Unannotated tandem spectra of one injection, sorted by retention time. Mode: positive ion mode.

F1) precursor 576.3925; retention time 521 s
```
574.408=38
573.403=45
529.281=38
431.309=36
399.743=40
317.294=40
301.328=48
276.158=48
235.126=39
233.133=48
210.924=38
210.113=41
188.102=41
164.918=100
155.093=39
142.933=37
133.085=47
104.108=39
```

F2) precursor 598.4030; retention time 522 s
```
596.302=69
532.816=74
465.248=69
461.275=71
449.767=88
438.242=100
409.331=75
337.258=69
329.208=75
309.188=74
299.304=80
237.152=71
225.122=82
213.111=77
175.112=71
133.100=78
123.079=68
93.071=68
```

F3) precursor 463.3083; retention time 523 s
```
463.302=100
461.357=11
427.327=8
377.988=10
352.185=22
351.179=25
299.001=8
295.114=8
277.110=8
277.077=10
209.154=10
175.146=9
158.109=12
157.048=9
147.123=11
135.081=9
134.989=9
133.096=10
```

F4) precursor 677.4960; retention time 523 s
```
677.488=100
675.431=6
674.114=6
558.394=6
523.514=8
522.532=5
451.255=6
409.231=8
408.241=17
407.300=5
407.232=28
359.219=27
309.157=15
288.965=6
282.126=5
272.254=5
184.071=17
178.149=6
```

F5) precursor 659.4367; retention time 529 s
```
657.406=6
520.506=12
476.830=7
428.323=6
387.306=8
343.223=10
342.208=20
341.207=100
340.195=8
339.197=12
330.282=7
325.211=7
324.203=6
323.199=11
318.327=6
232.910=10
164.920=13
122.099=6
```

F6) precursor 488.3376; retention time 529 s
```
488.332=100
485.744=7
464.832=5
453.492=5
406.255=4
377.351=5
353.926=5
346.278=4
341.234=4
308.775=5
234.124=5
219.169=5
185.056=5
155.103=10
145.963=6
133.085=5
125.057=5
111.120=6
```

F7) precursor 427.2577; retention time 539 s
```
425.333=20
297.066=21
279.091=21
263.053=28
261.078=20
247.061=26
229.997=26
229.000=66
213.005=45
210.991=18
198.985=21
197.013=41
196.975=57
194.996=100
180.981=39
179.000=75
164.983=49
85.900=21
```

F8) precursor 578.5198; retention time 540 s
```
575.371=16
572.126=20
560.464=19
463.358=17
455.059=16
361.233=16
300.182=20
296.342=21
294.233=19
207.068=20
198.081=16
171.793=18
165.092=15
164.919=100
149.097=19
142.936=66
135.060=17
104.106=15
```

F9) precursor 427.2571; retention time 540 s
```
427.256=42
281.070=45
265.076=31
247.057=34
247.010=44
228.999=95
214.985=62
213.002=51
210.989=61
197.041=34
197.012=64
194.999=70
181.976=65
181.012=37
180.980=47
178.999=92
164.986=100
159.121=30
```

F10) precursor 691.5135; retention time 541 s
```
691.506=100
689.636=10
689.511=77
688.603=21
630.470=10
516.537=17
408.230=12
407.232=26
376.332=10
373.112=12
340.201=12
339.187=22
305.172=10
283.146=20
222.091=10
184.072=42
164.919=15
140.875=10
```

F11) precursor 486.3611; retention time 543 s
```
484.377=7
484.211=7
469.957=7
431.325=7
383.791=8
377.250=8
375.230=12
374.230=100
370.968=8
343.766=8
325.280=7
294.216=9
284.084=8
278.197=7
265.118=8
262.105=14
244.104=7
100.107=7
```

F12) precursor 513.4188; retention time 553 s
```
479.504=27
454.453=16
439.463=21
438.879=16
422.423=16
391.014=19
368.703=17
361.218=17
311.296=34
284.261=24
283.264=54
257.265=28
256.262=34
228.234=16
201.161=18
184.075=20
142.939=100
102.088=20
```

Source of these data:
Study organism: Bryozoan and Tunicates
Instrument: maXis
Study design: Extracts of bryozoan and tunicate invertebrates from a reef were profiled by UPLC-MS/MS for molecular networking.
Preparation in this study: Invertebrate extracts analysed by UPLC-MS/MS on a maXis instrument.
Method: UPLC-MS/MS, maXis
Material: invertebrate extract (bryozoan or tunicate)
Dataset: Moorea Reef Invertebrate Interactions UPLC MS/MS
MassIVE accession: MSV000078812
